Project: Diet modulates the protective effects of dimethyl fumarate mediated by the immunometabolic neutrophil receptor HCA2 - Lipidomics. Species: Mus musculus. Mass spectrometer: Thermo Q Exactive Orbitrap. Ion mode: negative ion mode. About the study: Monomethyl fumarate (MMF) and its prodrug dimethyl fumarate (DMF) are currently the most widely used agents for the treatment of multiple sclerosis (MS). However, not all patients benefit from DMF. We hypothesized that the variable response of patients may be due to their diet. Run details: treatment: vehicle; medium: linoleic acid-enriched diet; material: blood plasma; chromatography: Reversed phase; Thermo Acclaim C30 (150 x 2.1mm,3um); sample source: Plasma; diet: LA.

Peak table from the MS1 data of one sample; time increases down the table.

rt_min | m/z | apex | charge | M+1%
16.83 | 1893.348 | 6.8e4 | - | -
16.83 | 1543.548 | 6.6e4 | - | -
16.83 | 1407.580 | 5.7e4 | - | -
16.83 | 1339.589 | 5.0e4 | - | -
16.83 | 1175.859 | 4.9e4 | - | -
16.83 | 1121.766 | 4.7e4 | - | -
16.88 | 1539.566 | 2.6e5 | 1 | 81
16.88 | 728.642 | 1.9e5 | - | -
16.88 | 1325.575 | 1.8e5 | 1 | 56
16.88 | 1257.587 | 1.8e5 | 1 | 81
16.88 | 1553.584 | 1.3e5 | 1 | 59
16.88 | 1529.536 | 9.0e4 | 1 | 73
16.88 | 1420.581 | 8.5e4 | - | -
16.88 | 1243.654 | 8.5e4 | 1 | 123
16.88 | 1125.624 | 7.5e4 | - | -
16.88 | 956.659 | 7.5e4 | - | -
16.88 | 1597.522 | 6.2e4 | 1 | 58
16.91 | 682.637 | 4.4e5 | 1 | 47
16.91 | 888.671 | 4.0e5 | 1 | 50
16.91 | 771.641 | 1.3e5 | - | -
16.91 | 1675.543 | 1.0e5 | - | -
16.91 | 996.742 | 7.7e4 | - | -
16.91 | 1515.600 | 5.2e4 | - | -
16.95 | 992.666 | 9.1e5 | 1 | 52
16.95 | 1104.868 | 5.1e5 | 1 | 69
16.95 | 870.705 | 4.0e5 | 1 | 53
16.95 | 1875.342 | 2.0e5 | 1 | 77
16.95 | 1671.382 | 2.0e5 | 1 | 108
16.95 | 1739.370 | 1.9e5 | 1 | 110
16.95 | 1807.355 | 1.9e5 | 1 | 88
16.95 | 974.589 | 1.6e5 | - | -
16.95 | 938.631 | 1.5e5 | 1 | 56
16.95 | 1943.327 | 1.5e5 | 1 | 126
16.95 | 972.591 | 1.3e5 | 1 | 55
16.95 | 2011.313 | 1.1e5 | 1 | 130
16.95 | 933.716 | 1.1e5 | 1 | 63
16.95 | 1736.364 | 1.0e5 | - | -
16.95 | 857.780 | 9.6e4 | - | -
16.95 | 915.651 | 9.0e4 | 1 | 63
16.95 | 1008.742 | 7.7e4 | - | -
16.95 | 982.634 | 6.6e4 | - | -
16.95 | 842.630 | 6.1e4 | - | -
16.95 | 843.635 | 6.0e4 | - | -
16.95 | 796.625 | 3.9e4 | - | -
16.99 | 1060.652 | 2.5e5 | 1 | 76
16.99 | 970.668 | 1.8e5 | 1 | 74
16.99 | 1006.678 | 1.4e5 | 1 | 56
16.99 | 888.716 | 1.4e5 | 1 | 56
16.99 | 1128.640 | 1.4e5 | 1 | 80
16.99 | 1171.784 | 1.0e5 | 1 | 51
16.99 | 878.672 | 9.0e4 | - | -
16.99 | 968.703 | 8.0e4 | - | -
16.99 | 1196.630 | 7.9e4 | 1 | 76
16.99 | 1264.618 | 7.0e4 | - | -
16.99 | 856.620 | 6.0e4 | - | -
16.99 | 1142.655 | 4.3e4 | - | -
16.99 | 1744.536 | 4.3e4 | - | -
17.02 | 648.632 | 9.4e5 | 1 | 48
17.02 | 692.622 | 8.7e5 | 1 | 48
17.02 | 646.616 | 5.1e5 | 1 | 53
17.02 | 709.612 | 2.2e5 | 1 | 44
17.02 | 942.814 | 5.0e4 | - | -
17.02 | 1058.757 | 4.2e4 | - | -
17.02 | 1210.642 | 4.0e4 | - | -
17.05 | 711.629 | 4.4e5 | - | -
17.05 | 938.691 | 4.1e5 | 1 | 63
17.05 | 684.611 | 4.1e5 | - | -
17.05 | 686.607 | 1.4e5 | - | -
17.05 | 738.665 | 1.2e5 | 1 | 47
17.05 | 730.580 | 7.8e4 | - | -
17.09 | 976.741 | 1.1e5 | 1 | 75
17.13 | 780.596 | 1.0e5 | 1 | 51
17.13 | 998.763 | 7.3e4 | 1 | 76
17.13 | 1148.785 | 5.3e4 | - | -
17.16 | 692.659 | 6.9e4 | 1 | 48
17.16 | 665.632 | 4.2e4 | - | -
17.19 | 622.617 | 7.2e5 | 1 | 41
17.19 | 810.643 | 4.9e5 | 1 | 51
17.19 | 685.614 | 4.1e5 | 1 | 45
17.19 | 658.595 | 3.4e5 | 1 | 40
17.19 | 834.645 | 1.1e5 | 1 | 61
17.19 | 878.631 | 1.1e5 | 1 | 57
17.19 | 1002.756 | 9.5e4 | 1 | 69
17.19 | 946.619 | 6.5e4 | 1 | 47
17.19 | 664.628 | 5.8e4 | - | -
17.19 | 1082.594 | 4.1e4 | - | -
17.23 | 706.640 | 3.2e5 | 1 | 49
17.23 | 660.633 | 1.8e5 | 1 | 44
17.23 | 723.630 | 1.0e5 | - | -
17.23 | 696.611 | 9.8e4 | - | -
17.23 | 782.603 | 7.2e4 | 1 | 46
17.23 | 844.647 | 6.9e4 | 1 | 37
17.23 | 1014.606 | 4.9e4 | - | -
17.23 | 750.530 | 4.2e4 | - | -
17.26 | 772.626 | 5.9e4 | 1 | 49
17.33 | 914.689 | 4.8e5 | 1 | 50
17.33 | 824.702 | 1.1e5 | - | -
17.33 | 982.677 | 1.0e5 | 1 | 60
17.33 | 777.643 | 7.0e4 | - | -
17.33 | 652.628 | 6.8e4 | - | -
17.33 | 863.716 | 6.8e4 | - | -
17.33 | 952.742 | 6.7e4 | 1 | 67
17.33 | 1050.665 | 6.2e4 | 1 | 57
17.33 | 1139.755 | 5.9e4 | 1 | 64
17.33 | 744.609 | 5.7e4 | - | -
17.33 | 756.593 | 4.9e4 | - | -
17.33 | 887.698 | 4.7e4 | - | -
17.33 | 1186.639 | 4.5e4 | 1 | 59
17.36 | 984.746 | 6.3e5 | 1 | 72
17.36 | 677.553 | 4.2e5 | 1 | 51
17.36 | 1052.732 | 1.5e5 | 1 | 58
17.36 | 555.480 | 1.4e5 | 1 | 36
17.36 | 808.626 | 1.3e5 | 1 | 62
17.36 | 960.829 | 1.1e5 | 1 | 55
17.36 | 1120.718 | 7.4e4 | 1 | 62
17.36 | 794.556 | 7.1e4 | - | -
17.36 | 1188.704 | 5.7e4 | 1 | 70
17.36 | 746.566 | 5.4e4 | - | -
17.36 | 924.712 | 5.3e4 | 1 | 52
17.36 | 789.674 | 4.4e4 | - | -
17.36 | 1066.676 | 4.1e4 | - | -
17.39 | 729.639 | 8.0e5 | 1 | 50
17.39 | 756.675 | 2.6e5 | 1 | 50
17.39 | 780.636 | 2.0e5 | 1 | 43
17.39 | 826.626 | 1.7e5 | 1 | 70
17.39 | 1165.771 | 1.2e5 | 1 | 68
17.39 | 836.657 | 1.1e5 | 1 | 47
17.39 | 830.546 | 8.2e4 | 1 | 50
17.39 | 828.544 | 6.8e4 | 1 | 71
17.39 | 978.759 | 6.3e4 | 1 | 56
17.39 | 1256.689 | 5.5e4 | 1 | 62
17.39 | 1024.848 | 5.1e4 | 1 | 49
17.39 | 1118.654 | 4.8e4 | 1 | 62
17.39 | 848.623 | 4.6e4 | - | -
17.39 | 1187.751 | 4.5e4 | - | -
17.42 | 724.649 | 3.2e5 | 1 | 41
17.42 | 794.599 | 2.6e5 | 1 | 57
17.42 | 796.522 | 1.4e5 | 1 | 44
17.42 | 762.529 | 1.3e5 | 1 | 51
17.42 | 928.799 | 9.9e4 | 1 | 76
17.42 | 1078.748 | 7.9e4 | 1 | 61
17.42 | 762.561 | 7.4e4 | 1 | 53
17.42 | 716.542 | 5.8e4 | 1 | 45
17.42 | 800.516 | 4.9e4 | - | -
17.42 | 1072.761 | 4.9e4 | 1 | 77
17.42 | 1084.774 | 4.6e4 | - | -
17.42 | 848.677 | 4.5e4 | - | -
17.45 | 1010.762 | 3.4e5 | 1 | 64
17.45 | 664.628 | 1.1e5 | - | -
17.45 | 748.610 | 9.3e4 | 1 | 57
17.45 | 710.634 | 7.5e4 | - | -
17.45 | 714.543 | 5.2e4 | - | -
17.45 | 764.681 | 4.9e4 | - | -
17.45 | 1146.737 | 4.3e4 | 1 | 77
17.47 | 1000.768 | 1.0e5 | 1 | 79
17.51 | 941.699 | 3.1e5 | 1 | 56
17.51 | 1009.687 | 1.8e5 | 1 | 49
17.51 | 1077.674 | 1.4e5 | - | -
17.51 | 813.687 | 1.3e5 | 1 | 52
17.51 | 779.540 | 7.7e4 | - | -
17.51 | 1036.777 | 7.0e4 | 1 | 78
17.51 | 1033.752 | 3.9e4 | - | -
17.53 | 983.784 | 5.4e4 | - | -
17.57 | 870.709 | 6.9e5 | 1 | 56
17.57 | 784.626 | 2.8e5 | 1 | 51
17.57 | 824.703 | 2.2e5 | 1 | 60
17.57 | 974.755 | 1.1e5 | 1 | 64
17.57 | 887.695 | 8.0e4 | - | -
17.57 | 852.615 | 8.0e4 | 1 | 46
17.57 | 665.632 | 4.6e4 | - | -
17.61 | 1191.786 | 1.4e5 | 1 | 66
17.61 | 863.681 | 5.2e4 | - | -
17.61 | 818.632 | 5.0e4 | 1 | 55
17.61 | 596.899 | 4.6e4 | - | -
17.65 | 361.165 | 7.1e5 | 1 | 22
17.65 | 452.925 | 4.1e5 | 1 | 9
17.65 | 578.872 | 2.8e5 | - | -
17.65 | 1028.735 | 2.5e5 | 1 | 68
17.65 | 316.949 | 2.2e5 | - | -
17.65 | 510.883 | 2.1e5 | - | -
17.65 | 384.937 | 2.1e5 | - | -
17.65 | 378.155 | 2.0e5 | 1 | 29
17.65 | 293.177 | 1.8e5 | 1 | 23
17.65 | 812.658 | 1.6e5 | 1 | 45
17.65 | 466.940 | 1.6e5 | - | -
17.65 | 1096.721 | 1.4e5 | 1 | 62
17.65 | 1164.709 | 1.4e5 | 1 | 63
17.65 | 1123.788 | 1.4e5 | 1 | 74
17.65 | 1232.695 | 1.2e5 | 1 | 72
17.65 | 580.869 | 1.0e5 | - | -
17.65 | 521.916 | 1.0e5 | - | -
17.65 | 1122.735 | 9.8e4 | 1 | 29
17.65 | 1300.683 | 9.1e4 | 1 | 79
17.65 | 315.043 | 9.0e4 | - | -
17.65 | 496.951 | 8.0e4 | - | -
17.65 | 548.944 | 7.0e4 | - | -
17.65 | 902.690 | 6.9e4 | 1 | 50
17.65 | 524.899 | 6.9e4 | - | -
17.65 | 582.883 | 6.4e4 | - | -
17.65 | 603.920 | 6.2e4 | - | -
